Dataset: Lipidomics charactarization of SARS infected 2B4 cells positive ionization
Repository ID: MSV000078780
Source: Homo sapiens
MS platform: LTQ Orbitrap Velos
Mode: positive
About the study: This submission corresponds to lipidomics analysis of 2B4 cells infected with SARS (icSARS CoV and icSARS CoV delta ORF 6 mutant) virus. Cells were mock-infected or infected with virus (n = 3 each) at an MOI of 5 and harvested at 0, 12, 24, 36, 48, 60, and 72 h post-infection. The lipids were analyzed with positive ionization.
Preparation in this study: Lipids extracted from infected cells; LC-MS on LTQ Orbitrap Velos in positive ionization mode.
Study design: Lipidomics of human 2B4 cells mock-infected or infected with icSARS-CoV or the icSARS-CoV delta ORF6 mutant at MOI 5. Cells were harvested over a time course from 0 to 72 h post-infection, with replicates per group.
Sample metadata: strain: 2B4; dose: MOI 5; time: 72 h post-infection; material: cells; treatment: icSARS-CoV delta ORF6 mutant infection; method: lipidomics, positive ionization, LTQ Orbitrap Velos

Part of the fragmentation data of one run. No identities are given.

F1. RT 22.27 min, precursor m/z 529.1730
mzs = { 512.0262, 473.2841, 455.3409, 510.5610, 339.9647, 387.2537, 155.0549 };
intensities = { 999, 415, 100, 70, 61, 57, 47 };

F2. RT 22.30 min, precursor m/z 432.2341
mzs = { 415.2176, 171.0662, 414.2433, 172.0738, 361.2075, 273.1590, 315.2102, 329.2544, 320.8930, 376.1898, 147.0268, 362.1975, 385.2708, 330.3133 };
intensities = { 999, 670, 626, 585, 459, 408, 278, 268, 251, 220, 214, 208, 180, 172 };

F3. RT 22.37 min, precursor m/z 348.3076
mzs = { 348.3126, 150.1746, 101.0070, 133.0857, 233.1855, 141.0435, 189.9886, 270.7343, 169.9435, 224.7629, 127.0452, 284.1880 };
intensities = { 999, 514, 500, 498, 465, 460, 456, 455, 414, 410, 396, 392 };

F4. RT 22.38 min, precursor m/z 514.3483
mzs = { 270.2768, 399.3191, 443.3453, 288.2867, 271.2803, 361.2677, 270.2041, 317.2420, 444.3490, 400.3229, 145.0483, 315.2257, 233.1475, 385.1970 };
intensities = { 999, 359, 301, 216, 199, 185, 169, 140, 121, 119, 91, 74, 68, 58 };

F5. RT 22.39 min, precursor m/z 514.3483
mzs = { 441.2458, 497.3309, 270.2322, 496.4806, 443.3251, 505.5483, 288.2597, 399.2874, 469.3040, 458.3072, 385.1584, 479.2891, 495.4472, 444.4158 };
intensities = { 999, 334, 187, 169, 131, 94, 80, 69, 68, 61, 58, 57, 53, 48 };

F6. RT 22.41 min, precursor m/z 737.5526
mzs = { 719.4431, 639.4937, 720.4692, 263.1925, 495.4365, 707.4878, 453.1177, 677.3824, 552.5446, 471.2107, 397.0365, 184.0436, 701.4590, 681.3993 };
intensities = { 999, 444, 377, 280, 234, 228, 219, 211, 197, 173, 166, 166, 124, 116 };

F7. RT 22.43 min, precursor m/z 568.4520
mzs = { 358.1800, 281.1044, 550.4240, 195.0464, 551.3926, 309.1694, 342.1728, 386.2751 };
intensities = { 999, 384, 235, 200, 106, 51, 45, 44 };

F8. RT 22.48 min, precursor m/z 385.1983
mzs = { 385.1954, 325.1773, 329.1345, 233.1491, 367.1883, 287.1256, 93.0693, 343.1874, 119.0848, 191.1417, 221.1156, 95.0849, 91.0536, 105.0691 };
intensities = { 999, 783, 498, 172, 126, 113, 94, 84, 79, 75, 71, 70, 68, 67 };

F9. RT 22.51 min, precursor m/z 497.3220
mzs = { 441.2233, 479.3680, 480.3611, 442.2065, 451.2901, 381.2182, 461.2154, 367.2691, 459.3318, 385.3172, 342.3243, 184.0524 };
intensities = { 999, 460, 156, 138, 117, 106, 93, 55, 49, 48, 40, 40 };

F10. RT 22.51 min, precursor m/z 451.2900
mzs = { 415.3143, 315.2266, 451.2848, 351.2029, 345.2371, 381.2135, 281.1254, 397.3040 };
intensities = { 999, 298, 204, 201, 173, 100, 44, 42 };

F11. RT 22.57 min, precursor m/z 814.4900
mzs = { 629.5904, 797.5357, 549.3386, 796.6331, 628.6075 };
intensities = { 999, 333, 218, 97, 57 };

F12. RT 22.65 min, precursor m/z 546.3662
mzs = { 529.3477, 528.4288, 176.9919, 249.0491, 511.3242, 529.9572 };
intensities = { 999, 187, 93, 81, 50, 41 };
